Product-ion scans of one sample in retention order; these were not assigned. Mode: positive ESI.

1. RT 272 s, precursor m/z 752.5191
           m/z  intensidade %
       42.0014              4
       86.0971             43
       86.1216             12
      146.9832              6
      185.9281              4
      254.1386             15
      340.2213              4
      360.1268              4
      399.8646              4
      464.3223              4
      465.2182              8
      516.3795              4
      547.4586             15
      547.5038             14
      553.6697              4
      569.4517             78
      569.5245              8
      570.4427              8
      582.6118              4
      597.5015             10
      682.4423              5
      693.4412             80
      693.5587              9
      694.4399             17
      703.2161              5
      720.8021              4
      736.8936              4
      752.5153            100

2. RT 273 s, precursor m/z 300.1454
           m/z  intensidade %
       42.0055              6
       50.0698              5
       92.9785             29
       93.0629              9
      106.0658            100
      106.1256              5
      108.9784             20
      109.0144              5
      118.9964             10
      119.0154              6
      130.9898              6
      137.0061              8
      148.0322              5
      162.0989              5
      180.0325              8
      300.1455             21

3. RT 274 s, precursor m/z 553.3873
           m/z  intensidade %
       55.9347              9
       84.0742             10
      106.1131              8
      112.8611              8
      240.9848              8
      260.3204              9
      283.0887             17
      313.1827            100
      313.2954              8
      314.1866              8
      342.2704              8
      361.1631             12
      402.7066             10
      426.4826             10
      431.6814             22
      442.1522              9
      458.9167              8
      473.0644              7
      528.7352              8
      531.1552             10
      531.2487              9
      536.4904              8
      551.1845              8
      551.5067             10
      553.3953             77

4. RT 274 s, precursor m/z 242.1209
           m/z  intensidade %
       63.9396              6
       75.9433              8
       79.0530             18
       93.0585             27
      106.0678            100
      106.1023             17
      150.0311             32
      150.0661             12
      154.9251              6
      172.0244             17
      217.9545              6

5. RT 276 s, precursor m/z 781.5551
           m/z  intensidade %
      118.0010              5
      184.0709            100
      185.0752              8
      337.6643              6
      365.3773              5
      576.4822             10
      627.4609              7
      765.8998              4

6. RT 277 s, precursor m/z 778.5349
           m/z  intensidade %
       82.9245              3
       86.0999              5
       91.0596              5
      146.9780              9
      150.0166              3
      184.0791              4
      280.2623              3
      290.8815              4
      410.4784              3
      423.6519              4
      425.9132              4
      465.2136              6
      465.2816              3
      512.7306              3
      535.6705              3
      546.6234              3
      551.1061              3
      573.5089              5
      595.4657             52
      595.6033              6
      596.4794              5
      686.3393              3
      719.4591             46
      720.3236              3
      720.4162              3
      720.7244              5
      758.4373              3
      778.5330            100

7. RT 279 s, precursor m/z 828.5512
           m/z  intensidade %
       86.0958              4
       87.0922              4
       87.1125              3
      119.0897              7
      146.9811             15
      263.1963             12
      270.3128              6
      270.3406              4
      303.1470              3
      400.9566              5
      412.0631              5
      416.8420              3
      485.0589              3
      502.3139              4
      578.0867              3
      585.3051              3
      622.5033              4
      627.3928              4
      645.4864             29
      645.5696              4
      647.2416              3
      691.5415              3
      769.4764             33
      769.8448              4
      770.4498             12
      770.5071              5
      789.9002              3
      828.5544            100

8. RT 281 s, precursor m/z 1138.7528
           m/z  intensidade %
      130.1102             11
      181.8800             23
      198.9993             19
      254.9995              9
      436.7210             14
      475.9546             12
      511.3562             14
      563.2295             27
      576.8026             10
      619.3035             29
      619.3574             16
      675.3605             35
      690.6039             25
      698.0964             10
      729.2874             33
      729.3480             13
      731.3837             37
      731.4636             10
      737.1946             20
      785.3455             42
      787.4948             11
      841.3993             51
      843.6121             14
      845.9827             14
      897.4770             17
      919.2557             14
     1081.6783             39
     1138.7443            100

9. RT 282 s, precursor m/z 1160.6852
           m/z  intensidade %
       79.9799              3
      153.0080              2
      205.0568              3
      221.1799              2
      341.9076              3
      373.1620              4
      410.3033              3
      439.5215              2
      450.9396              2
      563.5928              2
      587.2783              3
      598.7203              2
      614.1677              3
      663.8027              2
      713.1868              2
      773.5171              3
      853.3777              4
      875.7550              2
      880.0439              2
      984.1924              2
     1039.5334              2
     1053.1718              3
     1058.0988              2
     1080.5804              2
     1099.1477              2
     1106.8616              2
     1131.5675              2
     1160.6797            100

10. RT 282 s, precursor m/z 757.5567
           m/z  intensidade %
       98.9848              6
      184.0724            100
      184.1753              6
      185.0734             26
      361.2585              7
      757.5526             34

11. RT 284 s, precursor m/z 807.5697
           m/z  intensidade %
      130.9904              7
      184.0761            100
      184.1938              4
      185.0726             24
      185.9547              5
      366.3331             11
      449.3734              8
      473.3782              4
      482.8963              4
      551.4727              8
      598.6075              4
      650.0954              4
      686.4379              4
      735.6965              5
      747.4130              8
      756.7854              5
      767.3299              5
      777.0190              4
      779.5541              4

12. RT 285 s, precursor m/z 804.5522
           m/z  intensidade %
       47.9699              5
       57.9234             20
       86.1013             17
       95.8753              5
      146.9856             17
      151.1093              9
      151.1314              7
      185.8502              4
      219.7814              5
      222.0353              4
      226.0592              5
      260.8394              5
      283.9865              4
      358.0622              4
      599.4942              5
      618.1314              5
      621.4712             25
      647.4189              6
      687.0314              4
      690.0868              5
      730.0837              4
      744.3005              9
      745.4728             57
      745.7205              4
      746.4749             14
      746.5515              6
      782.1125              4
      804.5576            100

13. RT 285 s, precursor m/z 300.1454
           m/z  intensidade %
       45.0318             26
       45.0482              8
       55.0521             37
       58.0601             21
       67.9411              7
       90.9120             16
       93.0609             20
       93.0838              9
      106.0647            100
      109.0905             11
      113.1487              7
      142.9884              6
      164.9715              6
      199.8492              6
      279.8966              6
      279.9224              7
      291.9797              6
      300.1450             31

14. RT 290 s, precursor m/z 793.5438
           m/z  intensidade %
       86.0927              6
      458.1814              4
      542.4914             11
      666.4822             45
      667.4740              5
      725.5520            100
      726.5548              6
      726.6016              5

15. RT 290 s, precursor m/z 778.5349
           m/z  intensidade %
       74.9305              6
      146.9831             16
      164.8164              4
      261.9655              5
      271.9495              5
      350.9093              4
      355.3594              5
      388.9300             12
      501.0653              5
      507.8149              7
      551.9503            100
      552.1035              8
      552.1698              9
      573.4686              7
      573.5580              5
      595.4670             29
      629.0118              6
      654.7110              6
      668.4810              6
      696.2600              6
      702.9467              5
      719.4493             22
      720.4313              7
      725.7601              5
      751.8504             28
      755.6022              5
      768.9731              5
      778.5318             74

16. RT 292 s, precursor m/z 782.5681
           m/z  intensidade %
       86.0954             10
      184.0733            100
      184.1459              6
      185.0884              4
      723.4526              5
      725.5527              6
      782.5715             28

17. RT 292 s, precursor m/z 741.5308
           m/z  intensidade %
       67.0569             15
       94.9642              5
      124.0883              5
      132.0570              5
      132.9844              5
      162.9492             41
      162.9862             14
      170.8887              4
      201.9923              5
      307.2685              9
      432.7304              6
      456.9977              5
      468.3282              4
      478.7908              5
      481.8657             12
      488.4418              4
      532.0421              6
      546.4984              5
      558.4634             12
      558.5108             11
      571.9562              6
      600.5031             45
      601.5916              6
      613.1575              5
      615.5547              5
      682.4542            100
      713.1544              5
      741.5286             80

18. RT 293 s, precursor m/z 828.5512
           m/z  intensidade %
       72.9059              3
       86.0971              9
      134.8661              3
      146.9866              9
      645.4796             20
      691.4468              3
      769.4701             57
      770.4974              5
      822.7631              2
      828.5481            100

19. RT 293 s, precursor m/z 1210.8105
           m/z  intensidade %
      108.9122              5
      203.1051              9
      207.1392              5
      259.1663            100
      259.2285             14
      446.0611              4
      673.3394              6
      729.4006             11
      745.3745              4
      785.4258             13
      895.4567             14
      898.6034              5
      951.5016              6
     1007.5787             17
     1063.6384             13
     1064.6201              4
     1119.6809              8
     1120.7349              5
     1137.6885              5

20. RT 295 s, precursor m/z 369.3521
           m/z  intensidade %
       43.0564             26
       55.0513             19
       64.0450             20
       71.0884             28
       77.0407             28
       79.0548             48
       81.0682             50
       83.0850             20
       91.0561             41
       95.0829             72
       96.0866             25
      105.0650             40
      105.0860             20
      107.0843             23
      109.1002             75
      117.0691             26
      119.0861             54
      121.1032             51
      123.1224             44
      137.1280             18
      147.1171            100
      149.1389             24
      159.1073             20
      161.1313             32
      175.1494             21
      189.1577             25
      203.1701             18
      215.1746             20

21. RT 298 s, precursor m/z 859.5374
           m/z  intensidade %
      166.0657              4
      184.0708            100
      185.0727              9
      283.0193             35
      283.0773              4
      577.5197             11
      599.5035              5

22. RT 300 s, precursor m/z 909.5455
           m/z  intensidade %
      119.0820              7
      281.8409              4
      283.0175             60
      283.1006              5
      341.2960              5
      341.3497              3
      342.3195              3
      579.9394              4
      627.5178              5
      649.5122             30
      649.5869              6
      682.3878              3
      730.1858              3
      909.5441            100

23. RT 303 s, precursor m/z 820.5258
           m/z  intensidade %
       53.9390              3
       86.0939             13
       86.1178              3
      126.0854              7
      162.9578             24
      238.9335              3
      311.2615              5
      314.6961              3
      364.2427              9
      366.1468              3
      448.9663              4
      516.1963              4
      561.2367              3
      574.4344              3
      596.3905              4
      637.4509             16
      637.5367              4
      761.4524             64
      761.6134              4
      761.6947              3
      762.1702              5
      762.4557              4
      762.5032              6
      768.7491              3
      782.6837              4
      804.2202              4
      811.2065              3
      820.5245            100

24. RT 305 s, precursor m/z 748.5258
           m/z  intensidade %
       44.0490             17
       67.0597              5
       83.0938              7
       89.0621              4
       91.0556              7
       97.0640              6
      121.0964             11
      129.0766              5
      131.0904              7
      147.1189              6
      166.1244              5
      171.1113              6
      173.1261              6
      203.1823             17
      269.2207              6
      361.2134              5
      361.2736            100
      362.2781              5
      388.2591             43
      388.3238              5
      389.2509             10
      390.2723              6
      577.5126              9
      591.2241              5
      607.5097             17
      730.5410              4

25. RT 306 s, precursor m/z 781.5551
           m/z  intensidade %
      146.9816              8
      184.0737            100
      597.4833              5
      598.4886             13
      722.4764             18
      781.5548             47

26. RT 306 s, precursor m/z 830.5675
           m/z  intensidade %
       56.9623              2
       86.0986              8
       91.0559              2
      138.8358              2
      145.8667              4
      146.9848             11
      175.1069              3
      309.3793              2
      419.7122              2
      474.4269              2
      510.8547              2
      534.3236              2
      555.3599              2
      593.2530              3
      620.0295              2
      625.5151              3
      626.5468              3
      647.5024             20
      647.6747              2
      648.5128              5
      650.0894              3
      760.8114              2
      771.4917             48
      771.6656              3
      774.9195              4
      830.5650            100

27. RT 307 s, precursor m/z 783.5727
           m/z  intensidade %
      183.2240              4
      184.0718            100
      185.0721             12
      783.5642             42

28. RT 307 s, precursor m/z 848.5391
           m/z  intensidade %
      146.9813              8
      597.4838              5
      721.4720             19
      780.5505            100
      780.7327              5
      781.5464             12

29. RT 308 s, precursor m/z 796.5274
           m/z  intensidade %
       86.0934              6
      133.0861              9
      162.9529             33
      163.0140              4
      184.0767              9
      217.8124              4
      263.2312              6
      342.7684              4
      546.3022              4
      551.0238              4
      613.4632              5
      613.5083              4
      635.0961              4
      640.4224              4
      648.0189              4
      655.5001              4
      737.4443             88
      738.4215             10
      796.5225            100

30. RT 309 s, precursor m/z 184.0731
           m/z  intensidade %
       40.9691             41
       44.0573             15
       45.0357             38
       56.0513             22
       58.0662             36
       58.0840             26
       59.0701             16
       71.0757             31
       76.9791             13
       80.9747             83
       81.0198             12
       86.0980             37
       98.9858            100
      104.1058             34
      108.9163             16
      125.0564             15
      150.9609             12
      156.8469             18

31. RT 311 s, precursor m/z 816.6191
           m/z  intensidade %
       80.9900              4
       98.0167              5
      129.0232              4
      133.9847              5
      158.9624              6
      168.8670              5
      184.0724             80
      184.1515              6
      184.1964              6
      197.1382              5
      231.2028              5
      311.0707              5
      334.9330              5
      371.1426              6
      379.6655              4
      466.8622              5
      511.1184              6
      544.6222              5
      554.9263              5
      569.8701              9
      599.8604              5
      627.5355              8
      676.1607              5
      681.5316              6
      758.5709            100
      758.6878              8
      759.5725              7
      759.6524              8

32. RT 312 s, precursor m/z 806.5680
           m/z  intensidade %
       86.0985              3
      146.9809             19
      147.0217              2
      206.0860              2
      370.7794              4
      601.5349              5
      623.4984             24
      624.4979              3
      747.4894             46
      748.4993              4
      806.5642            100

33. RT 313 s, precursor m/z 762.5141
           m/z  intensidade %
       81.0665             10
       95.0858             13
      113.9874              6
      120.9654             22
      120.9981              7
      121.0922              6
      143.0933              7
      163.9678             10
      164.0068             47
      184.0740             22
      185.0776             24
      185.1176              6
      193.0827              6
      214.1098              6
      244.9557             10
      313.2609             14
      388.2229              6
      420.7276             12
      577.5212             43
      578.5214              7
      599.4941             19
      611.8607              6
      621.4875            100
      621.5529             26
      622.4825              8
      680.5269              6
      719.4636             58
      720.4572             12

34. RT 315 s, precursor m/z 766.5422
           m/z  intensidade %
       44.0543              4
       79.0504              7
       82.0326              5
      119.0774              8
      166.0071              6
      171.1153              5
      184.0726             44
      184.1234              4
      339.2863             22
      625.5182            100
      625.7114              4
      626.5109             13

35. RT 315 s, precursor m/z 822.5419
           m/z  intensidade %
       52.9802             13
       91.9177             12
       97.0993             20
      125.0688             11
      132.9495             11
      162.9477             19
      202.0003             10
      240.1054             10
      335.9201             11
      346.8644             11
      349.0610             11
      376.7412             11
      384.8680             10
      517.5280             11
      529.2714             11
      534.8082             10
      546.0049             11
      591.3939             13
      609.5255             10
      622.0223             11
      632.0479             11
      732.4916             11
      737.3502             12
      763.4727            100
      774.9246             11
      775.7401             13
      814.4798             10
      822.5386             98

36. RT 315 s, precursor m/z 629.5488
           m/z  intensidade %
       57.0708              5
       71.0885              6
       81.0686             16
       81.0983              8
       83.0826              4
       85.0994              8
       93.0717             14
       95.0823             15
      107.0780              8
      109.0989              5
      123.1108              5
      138.9503              4
      147.1104             10
      153.1230              8
      173.1293              5
      179.1485              4
      190.9309              4
      201.1683              8
      204.8514              4
      267.2892              6
      278.9658              4
      293.3365              7
      403.7051              4
      469.7462              7
      562.1544              4
      593.0421              4
      616.1909              5
      629.5482            100

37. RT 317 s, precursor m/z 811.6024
           m/z  intensidade %
      184.0725            100
      185.0750             11
      627.5385              5
      811.6015             48

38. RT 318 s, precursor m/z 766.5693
           m/z  intensidade %
      184.0730            100
      625.5215             16
      766.5700             24

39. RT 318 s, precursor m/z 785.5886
           m/z  intensidade %
      184.0724            100
      185.0758             12
      785.5850             28

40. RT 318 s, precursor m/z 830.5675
           m/z  intensidade %
       86.0989              5
      119.0781              5
      123.8703              5
      125.9768              3
      133.0962              9
      146.0400              3
      146.9857              4
      180.0563              3
      301.2404              3
      415.2245              3
      484.6660              3
      516.3531              2
      551.3602              3
      599.1703              3
      608.5989              3
      625.5202              8
      647.4933             25
      647.6909              7
      648.5743              3
      667.2861              3
      705.7213              3
      724.1101              3
      771.4890             36
      771.6245              3
      772.7425              3
      813.6619              3
      827.1359              3
      830.5645            100

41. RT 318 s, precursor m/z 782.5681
           m/z  intensidade %
       86.0973             13
      125.0027              5
      184.0731            100
      184.1522              4
      422.4152              5
      782.5569             46

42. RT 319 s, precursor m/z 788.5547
           m/z  intensidade %
       83.0809              4
       86.0942             19
      146.9832             13
      184.0651              6
      269.2185              5
      279.2712             10
      316.1580              6
      603.5422             15
      605.4884             20
      647.4954              8
      729.4737             85
      729.6246              6
      730.4736              8
      748.4983              6
      788.5513            100

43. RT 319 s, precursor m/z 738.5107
           m/z  intensidade %
       46.9847              9
       55.0668              4
       57.0805              4
       67.0549              4
       81.0675              7
       89.0668             13
      120.9666             25
      120.9984              7
      121.0431              4
      157.0925              4
      164.0103             31
      184.8973              4
      226.9323              5
      305.7209              4
      361.1900              6
      532.7422              5
      532.7845              5
      533.0099              4
      575.4988             14
      597.5000             27
      598.4736              6
      599.1422              4
      615.4937              4
      642.3096              4
      695.4619             11
      696.4437              5
      699.3259             10
      738.5042            100

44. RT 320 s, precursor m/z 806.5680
           m/z  intensidade %
       86.0943              9
       89.0979              2
      146.9801              6
      147.0184              2
      160.1959              2
      184.0798              5
      250.0161              2
      298.2661              2
      363.2819              2
      386.2216              2
      424.7642              2
      480.9678              2
      483.3643              3
      545.9110              2
      601.5209              7
      601.5809              3
      623.5087             29
      623.9132              4
      624.4803              5
      711.3019              2
      747.4832             49
      747.7739              3
      747.9279              2
      748.6176              2
      750.8000              2
      769.6085              4
      802.0163              3
      806.5616            100

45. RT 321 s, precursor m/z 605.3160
           m/z  intensidade %
       57.0697             20
      121.0974              4
      159.0795             11
      165.0360              5
      193.0400             10
      197.1388              4
      205.0424              5
      213.1646              6
      215.1460             12
      223.0539             27
      225.0624              9
      241.0592              8
      243.1771              8
      271.2050             47
      279.1154            100
      280.1104              6
      281.1234              5
      297.1243             13
      335.1763             63
      343.0903              9
      353.1759              4
      361.1025              6
      381.0612              4
      417.1659              6
      493.1928              9
      549.2524              8
      605.3114             84

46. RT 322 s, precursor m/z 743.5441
           m/z  intensidade %
      184.0723             24
      601.5143             15
      602.5215            100

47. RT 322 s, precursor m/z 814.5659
           m/z  intensidade %
      146.9816              8
      363.2750              7
      609.5134              4
      629.5499            100
      629.6757              9
      630.5415             16
      631.5281              6
      755.4966             41
      756.5045              5
      810.5220              8
      814.5715             42

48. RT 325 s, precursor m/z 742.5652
           m/z  intensidade %
       86.0946              7
      184.0731            100
      601.5164             37
      742.5744             18

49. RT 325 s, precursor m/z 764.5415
           m/z  intensidade %
       81.0720              4
      111.1193              7
      146.9814             12
      164.0154              6
      279.2753              3
      280.8409              5
      349.3470              3
      383.3150              3
      492.8098              3
      497.9712              3
      559.4932              4
      581.4697              7
      601.5316              7
      623.5109             10
      624.5245              3
      641.5027              7
      705.4797             67
      705.6177              4
      706.5013              3
      721.4594             18
      764.5467            100

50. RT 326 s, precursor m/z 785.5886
           m/z  intensidade %
       58.9602              4
       86.0943             17
      134.9323              5
      184.0726            100
      184.1655              6
      184.1963              4
      185.0862             11
      195.2331             18
      210.2053              4
      223.0121              4
      227.7464              5
      227.9292              4
      231.9634             18
      329.9373              5
      337.6617              4
      345.9898              4
      380.3831              5
      387.9962              6
      479.8470              4
      535.2930              5
      603.5656              4
      687.4376              4
      746.7382              4
      764.5804              6

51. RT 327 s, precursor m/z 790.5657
           m/z  intensidade %
       74.0529              6
       82.9978              5
       86.0949             12
      103.8801              6
      110.9888              5
      127.1469             16
      146.9799             16
      356.9067              5
      359.7898              7
      365.7934              5
      377.9686              5
      440.8723              5
      520.3934              5
      529.9426              6
      537.3549              5
      542.8683              6
      542.9214              5
      585.5268              6
      586.7776              5
      606.5732              5
      607.4982             17
      627.2770              6
      667.4944              6
      673.3683              5
      731.4975            100
      732.5069             21
      746.5300              5
      782.5695             11

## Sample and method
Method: Q-TOF LC-MS/MS positive mode
Run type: pooled QC
Project: Metabolomics Workbench ST000331 - GNPS - Effects of Zinc on GI tract metabolites (Part 2: Prostate)
MassIVE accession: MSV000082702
